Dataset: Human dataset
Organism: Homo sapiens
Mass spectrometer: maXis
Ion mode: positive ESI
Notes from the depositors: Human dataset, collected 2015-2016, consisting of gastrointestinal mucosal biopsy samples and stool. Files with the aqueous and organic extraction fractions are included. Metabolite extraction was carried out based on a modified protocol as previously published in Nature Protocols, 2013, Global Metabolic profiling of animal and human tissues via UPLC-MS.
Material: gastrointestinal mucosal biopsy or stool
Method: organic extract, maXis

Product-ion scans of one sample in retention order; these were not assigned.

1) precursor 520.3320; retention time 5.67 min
520.329 27
502.318 10
337.265 6
258.104 6
185.072 12
184.071 100
166.058 5
124.997 17
104.105 37

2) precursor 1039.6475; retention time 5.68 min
1039.646 12
522.332 5
521.331 27
520.328 100
502.317 4
184.069 22
104.104 11

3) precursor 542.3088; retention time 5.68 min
542.308 15
502.316 5
485.244 4
484.239 26
483.237 100
473.183 3
439.210 3
338.268 4
337.265 15
184.069 3
146.978 22
104.104 38

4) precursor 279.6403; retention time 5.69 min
240.092 8
240.024 5
216.972 6
210.961 12
207.998 6
198.963 19
192.953 16
190.956 5
185.072 6
184.947 5
184.068 100
181.963 6
180.953 35
172.947 7
166.058 24
163.948 6
162.943 49
154.937 22
139.028 7
136.928 43
135.919 11
130.998 6
126.004 6
124.996 32
118.917 36
112.987 34
104.104 50
98.979 6

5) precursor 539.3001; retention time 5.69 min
509.762 3
503.317 3
502.316 10
484.238 12
483.237 100
473.186 8
455.176 4
439.210 3
337.265 16
337.196 5
319.185 3
240.092 4
184.069 8
146.977 24
104.104 42

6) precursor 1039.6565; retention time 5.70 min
1039.654 9
522.336 4
521.335 25
520.332 100
502.320 5
184.071 28
104.105 14

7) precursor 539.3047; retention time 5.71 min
509.776 3
502.316 9
502.242 4
484.244 13
483.239 100
473.190 5
439.212 4
337.267 17
337.199 5
319.185 4
287.951 3
240.093 6
184.071 16
146.979 29
124.997 3
104.104 43

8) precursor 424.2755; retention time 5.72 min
424.274 7
407.267 3
406.264 9
350.241 9
271.275 7
270.274 33
253.268 26
252.264 100
155.006 12

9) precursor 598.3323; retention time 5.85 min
516.309 6
440.197 5
427.306 5
419.252 5
382.156 5
340.290 41
340.117 9
339.365 4
339.288 100
335.069 6
327.105 6
284.084 4
282.110 5
268.092 11
265.250 8
247.236 4
222.086 12
218.015 4
185.074 7
184.073 94
173.017 6
155.010 18
149.132 4
135.116 5
123.118 4
104.104 7
98.983 4
95.084 6

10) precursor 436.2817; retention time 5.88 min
411.176 6
395.195 9
394.181 34
393.239 14
393.178 100
385.000 7
370.892 6
369.125 6
357.325 6
347.178 7
318.177 7
313.936 6
301.240 6
279.137 6
260.002 6
245.090 11
240.103 6
210.968 6
199.193 8
195.104 8
191.140 7
184.073 7
176.023 8
166.996 7
157.091 6
155.006 7
133.066 7
122.979 7

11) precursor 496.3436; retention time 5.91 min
496.341 26
478.328 9
313.273 10
258.109 5
185.076 11
184.075 100
166.063 6
125.000 15
104.107 37

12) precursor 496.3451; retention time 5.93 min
496.342 33
479.332 4
478.329 19
314.277 4
313.274 23
258.110 12
186.078 3
185.077 27
184.076 100
166.063 11
125.000 28
105.110 4
104.108 49

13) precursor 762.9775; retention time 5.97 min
762.980 17
677.966 17
642.220 15
629.220 14
604.355 17
589.215 14
555.193 15
520.324 20
518.321 45
515.811 22
515.308 33
498.834 17
497.347 22
496.336 38
485.778 20
478.320 57
460.339 15
460.248 23
459.245 72
406.205 19
384.083 14
365.269 21
339.289 16
306.048 18
184.097 20
184.072 86
146.980 15
104.106 100

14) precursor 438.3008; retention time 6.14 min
438.298 5
420.287 3
364.260 5
285.297 4
284.295 24
267.287 21
266.285 100
155.010 7

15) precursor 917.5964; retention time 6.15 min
482.358 5
482.312 5
481.310 20
480.308 99
463.299 6
462.297 27
439.299 17
438.296 68
420.285 9
419.254 10
341.293 4
340.291 21
339.289 100
308.294 7
284.293 10
267.285 3
266.283 15
216.062 8
155.010 7
142.025 3

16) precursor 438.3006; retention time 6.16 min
438.297 8
420.287 4
364.259 5
285.298 4
284.295 22
267.287 16
266.285 100
155.010 7

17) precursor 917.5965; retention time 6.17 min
544.330 4
522.354 5
481.310 19
480.307 83
463.299 9
462.296 26
440.303 4
439.301 15
438.296 58
420.284 9
419.254 12
364.262 6
341.295 6
340.291 25
339.334 4
339.288 100
309.297 3
308.294 8
284.293 12
267.287 3
266.282 17
265.250 4
216.061 10
198.052 4
155.009 8
104.108 3

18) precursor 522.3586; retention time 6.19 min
522.356 21
504.345 6
339.289 6
258.110 4
185.077 9
184.075 100
166.062 3
124.999 13
104.107 31

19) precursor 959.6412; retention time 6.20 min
524.358 7
523.356 31
522.354 100
504.342 6
481.345 4
480.343 14
184.073 26
104.106 15

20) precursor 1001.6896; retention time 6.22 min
1001.690 16
524.360 5
523.358 25
522.354 98
504.342 5
482.352 4
481.347 32
480.344 100
184.073 26
104.107 21

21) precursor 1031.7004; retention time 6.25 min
1031.700 14
545.339 6
544.337 13
536.370 3
524.360 7
523.356 30
522.353 100
512.352 4
511.356 21
510.468 4
510.354 91
505.343 3
504.340 11
492.350 7
485.263 5
480.341 4
185.075 4
184.073 52
104.106 32

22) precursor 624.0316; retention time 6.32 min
622.029 100
558.015 4
540.004 13
477.988 5
455.984 3
393.969 3

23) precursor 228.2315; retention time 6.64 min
228.232 100
215.105 8
214.132 7
211.109 6
183.087 8
172.899 7
172.090 7
171.116 9
171.079 7
167.011 7
161.095 8
159.967 7
155.089 9
149.098 10
149.074 9
147.117 7
146.111 9
146.094 7
145.930 6
143.016 9
135.087 6
130.129 7
117.935 9
116.972 15
114.093 16
108.043 6
105.927 7
97.967 9

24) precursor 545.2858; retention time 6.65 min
535.251 6
534.248 11
495.240 24
478.230 7
477.228 56
462.261 7
461.260 75
459.216 24
443.251 24
382.979 8
361.160 7
346.963 9
342.304 23
341.302 100
308.945 7
286.000 6
228.979 7
210.971 7
207.998 29
195.002 11
192.954 9
184.072 48
176.993 7
155.009 8
146.980 6
136.930 7
120.966 10
109.100 11

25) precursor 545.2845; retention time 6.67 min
534.247 15
495.234 32
494.002 11
487.281 10
478.231 19
477.227 34
463.224 10
462.262 9
461.263 65
459.212 12
443.255 26
421.266 9
346.961 8
341.304 100
326.955 8
308.943 9
210.969 13
207.996 27
195.003 8
192.955 9
184.072 69
173.023 12
161.993 11
146.981 14
136.931 21
133.085 10
120.964 16
104.106 9

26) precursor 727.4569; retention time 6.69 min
727.457 100
690.156 2
679.027 2
642.359 2
636.781 2
515.008 2
502.240 2
474.512 2
463.252 2
437.144 1
431.171 2
430.000 2
415.346 2
413.270 2
390.217 2
341.185 2
319.227 2
313.324 2
280.936 2
275.113 1
271.149 2
263.975 2
230.114 2
184.074 3
177.109 2
162.055 2
121.060 2
106.113 2

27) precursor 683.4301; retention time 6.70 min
683.433 100
668.969 2
645.345 2
622.028 2
598.314 2
521.433 2
500.687 2
439.299 2
433.225 2
431.700 2
384.306 2
375.199 2
371.945 2
370.111 2
341.233 2
310.302 2
247.203 2
199.094 3
185.082 2
184.885 2
184.075 4
180.135 2
177.117 2
166.097 2
164.081 2
156.074 2
140.065 2
127.111 2

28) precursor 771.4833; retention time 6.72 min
771.485 100
769.822 2
767.242 2
744.980 2
733.178 2
674.476 2
618.807 2
547.101 2
512.120 2
490.074 2
464.310 2
450.835 2
437.187 2
417.735 2
394.224 2
361.274 2
341.301 3
336.360 2
298.370 2
249.218 2
243.208 2
241.046 2
240.146 2
217.036 2
192.106 2
184.073 4
170.095 2
134.093 2

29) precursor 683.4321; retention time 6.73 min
683.431 100
635.066 1
622.020 2
597.308 2
551.209 1
549.507 1
544.904 1
522.709 1
511.252 1
471.252 1
411.184 1
374.861 1
372.212 2
321.882 1
315.043 1
301.976 1
292.236 2
278.187 1
262.154 1
253.982 1
240.095 1
227.937 1
226.942 1
214.122 2
213.110 1
184.072 7
124.026 1
110.069 1

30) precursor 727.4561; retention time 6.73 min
727.456 100
725.833 1
681.461 1
677.132 1
641.358 1
623.052 1
612.339 1
503.979 1
495.023 1
482.320 1
478.230 1
397.213 1
395.267 1
385.101 1
337.266 2
333.896 1
292.273 1
275.268 1
271.144 1
245.171 1
240.026 1
222.087 1
198.019 1
184.073 6
175.220 1
169.117 1
166.098 1
165.088 1

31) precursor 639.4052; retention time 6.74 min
639.405 100
636.325 1
602.025 2
585.832 1
582.354 1
577.237 1
554.297 1
495.727 1
478.221 1
468.224 1
466.230 1
453.803 1
413.468 1
394.729 1
375.196 2
371.225 1
335.125 2
328.690 1
317.100 1
304.929 1
292.237 1
237.078 1
229.070 1
215.175 1
184.071 3
166.065 1
123.116 1
118.956 1

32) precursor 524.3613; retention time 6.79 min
524.360 20
506.349 6
341.299 15
185.072 5
184.070 100
124.997 6
104.105 21

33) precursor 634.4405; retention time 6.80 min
634.439 13
618.421 12
617.413 49
491.272 18
353.206 12
335.121 12
293.229 13
292.230 38
291.226 94
273.215 20
265.160 11
262.227 12
248.204 22
247.201 100
209.116 29
193.120 13
184.069 100
178.110 12
177.109 69
165.088 44
163.074 16
150.098 14
149.093 27
147.077 38
137.060 12
135.076 19
133.084 79
121.062 33

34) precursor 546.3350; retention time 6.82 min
546.334 16
489.271 4
488.265 23
487.263 100
477.215 4
443.236 5
342.297 5
341.293 13
291.221 5
247.196 6
209.109 3
184.066 3
165.086 4
146.976 18
133.082 5
104.103 28

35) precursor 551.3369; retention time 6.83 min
551.338 100
525.251 1
524.354 2
524.247 2
507.348 2
506.345 4
489.272 3
465.231 3
425.198 1
381.305 1
380.301 1
369.320 1
368.312 2
367.309 9
341.292 2
303.132 1
282.002 3
254.947 1
240.095 2
215.084 1
199.085 1
186.078 1
185.069 1
184.067 12
163.010 1
142.053 1
124.993 1
104.104 4

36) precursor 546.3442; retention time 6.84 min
546.342 16
507.355 5
506.350 3
489.277 3
488.274 19
487.271 100
477.219 3
443.248 3
342.303 5
341.298 26
291.226 11
247.201 11
184.071 5
177.110 3
165.089 8
146.979 24
133.083 5
121.062 6
104.105 36

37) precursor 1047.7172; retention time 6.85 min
1047.714 11
546.343 5
526.366 5
525.366 26
524.361 100
507.350 3
506.350 6
184.071 24
104.105 20

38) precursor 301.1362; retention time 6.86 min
301.140 53
299.349 18
282.270 21
271.075 13
253.069 13
239.007 13
236.986 16
224.048 13
210.962 17
192.980 21
192.953 16
192.870 18
184.070 100
180.954 21
177.159 13
166.059 26
159.894 12
158.040 13
154.938 25
136.930 44
124.997 41
121.015 13
118.916 21
112.988 26
104.104 18
102.096 13
98.981 12
65.971 12

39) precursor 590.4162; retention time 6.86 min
573.384 26
560.250 14
485.348 13
463.220 13
447.248 34
335.253 22
313.213 16
292.233 33
291.226 83
253.136 20
248.207 16
247.201 100
235.130 14
209.110 20
191.106 16
184.070 23
177.108 45
175.090 18
165.090 79
163.108 19
150.091 18
149.093 24
149.023 17
147.078 29
134.086 17
133.084 79
121.062 33
91.053 13

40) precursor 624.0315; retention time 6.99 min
622.029 100
558.015 4
540.004 11
477.987 5

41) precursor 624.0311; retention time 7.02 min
622.028 100
558.014 4
540.005 13
477.988 5
475.992 3
393.969 4

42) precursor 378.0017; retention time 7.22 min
376.245 59
375.252 100
362.310 46
345.192 45
339.213 47
331.205 50
317.989 59
313.225 50
308.990 53
295.195 46
293.729 45
256.819 51
240.069 48
239.026 43
229.139 52
227.099 43
216.919 48
215.055 52
214.112 52
213.011 49
193.157 43
193.124 45
185.009 66
183.100 53
174.991 46
173.016 48
154.941 43
145.099 48

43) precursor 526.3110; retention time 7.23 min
506.370 12
453.231 9
449.258 11
447.246 12
445.259 8
429.271 8
362.276 8
344.782 8
342.309 16
341.302 56
340.290 9
339.288 10
238.912 8
217.159 14
202.022 8
197.016 8
195.082 10
194.011 9
185.131 9
185.075 9
184.071 100
181.115 8
155.008 13
146.070 8
134.102 8
112.993 8
104.103 8
98.986 11

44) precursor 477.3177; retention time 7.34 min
477.314 100
437.125 9
420.111 9
399.769 8
392.477 10
339.301 9
334.939 8
315.234 9
308.332 9
307.932 9
305.127 9
294.878 9
274.118 10
244.826 9
240.109 8
223.004 9
221.969 11
216.083 9
211.893 9
205.122 9
202.893 8
199.092 8
191.024 9
172.040 9
169.026 9
155.009 12
137.063 9
127.043 9

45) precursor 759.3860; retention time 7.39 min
645.015 12
603.090 10
593.429 11
577.510 12
514.029 14
499.789 10
499.374 10
498.390 18
497.525 11
497.390 16
437.185 13
411.192 12
409.192 15
399.785 11
391.282 16
391.188 17
390.276 10
389.266 18
369.204 9
277.972 11
256.972 9
256.147 9
241.157 10
189.131 9
184.071 100
149.186 10
119.083 9
101.058 10

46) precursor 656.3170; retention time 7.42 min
654.442 19
653.423 33
600.261 22
599.250 100
544.190 33
543.188 69
510.035 17
487.123 66
428.316 20
407.480 17
371.186 20
370.185 30
369.182 58
355.181 20
350.683 16
341.288 22
314.123 39
313.118 75
284.118 23
283.106 20
265.165 17
257.062 28
231.079 24
229.068 19
227.047 28
181.025 94
175.014 23
156.106 16

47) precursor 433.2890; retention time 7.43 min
433.290 100
428.756 9
409.191 8
388.177 8
373.192 9
343.211 8
335.187 8
321.237 25
313.204 12
311.289 9
298.105 8
294.922 9
291.814 8
217.033 8
213.133 8
199.061 8
195.043 8
186.049 9
180.901 8
165.167 9
163.142 8
155.061 8
152.057 10
151.046 10
149.135 13
135.932 8
130.972 8
113.001 9

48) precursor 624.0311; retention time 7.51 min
622.028 100
558.014 4
540.004 12
477.988 6
455.986 3
393.969 3

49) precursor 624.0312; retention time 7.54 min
622.028 100
558.015 4
540.004 13
477.986 5
393.970 3

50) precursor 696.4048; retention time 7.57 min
693.457 6
639.362 6
621.276 6
521.610 7
514.415 7
513.406 6
512.401 39
511.398 100
478.321 6
419.236 6
369.019 7
341.388 8
341.303 13
321.239 8
267.272 8
258.137 13
249.254 9
245.136 16
227.128 19
204.101 7
189.111 13
184.072 13
174.999 8
172.105 7
171.100 40
155.009 7
143.107 7
125.095 27

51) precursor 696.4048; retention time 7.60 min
693.294 13
639.346 19
622.032 13
581.525 13
517.017 12
515.367 15
512.400 40
511.396 100
494.391 12
479.213 14
441.957 12
361.272 17
345.887 14
341.303 46
301.116 12
296.146 18
276.982 12
245.137 13
242.128 14
227.126 19
207.208 12
184.074 17
171.102 28
160.057 12
126.098 13
125.094 14
109.101 19
107.090 12
